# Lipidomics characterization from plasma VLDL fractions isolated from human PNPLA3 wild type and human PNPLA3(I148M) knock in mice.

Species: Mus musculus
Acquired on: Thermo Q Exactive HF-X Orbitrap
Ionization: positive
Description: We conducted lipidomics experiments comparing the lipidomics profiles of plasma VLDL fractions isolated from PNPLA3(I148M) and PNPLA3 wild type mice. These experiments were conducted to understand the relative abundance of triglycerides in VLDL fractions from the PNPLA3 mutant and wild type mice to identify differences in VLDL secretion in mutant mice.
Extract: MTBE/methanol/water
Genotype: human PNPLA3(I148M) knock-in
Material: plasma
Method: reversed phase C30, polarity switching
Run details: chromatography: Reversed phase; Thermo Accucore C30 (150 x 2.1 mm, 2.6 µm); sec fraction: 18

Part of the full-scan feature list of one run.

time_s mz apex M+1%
74 283.189 1.1e5 -
74 324.238 1.0e5 -
74 309.204 1.0e5 -
75 306.290 1.7e5 -
75 357.956 1.6e5 -
75 258.206 1.6e5 -
75 237.185 1.3e5 -
75 241.180 1.3e5 -
75 211.169 1.1e5 -
75 306.191 1.0e5 -
76 235.191 1.7e5 -
76 271.227 1.2e5 -
76 277.178 1.1e5 -
76 318.227 1.0e5 -
77 377.263 1.3e5 -
77 253.179 1.2e5 -
78 211.110 1.0e5 -
79 255.195 1.5e5 -
80 277.143 4.3e5 18
80 436.317 3.3e5 -
80 295.153 3.0e5 -
80 421.317 2.3e5 -
80 310.235 1.3e5 -
80 398.241 1.1e5 -
80 338.254 3.7e5 -
80 230.190 3.5e5 -
80 340.211 2.2e5 -
80 283.167 1.7e5 -
80 343.209 1.7e5 -
80 312.180 1.7e5 -
80 242.211 1.5e5 -
81 277.201 1.6e5 -
81 375.358 1.1e5 -
81 307.188 1.1e5 -
81 239.141 1.0e5 -
82 294.228 3.4e5 -
82 321.227 1.2e5 -
82 294.264 1.2e5 -
82 267.195 9.9e4 -
83 225.196 3.8e5 -
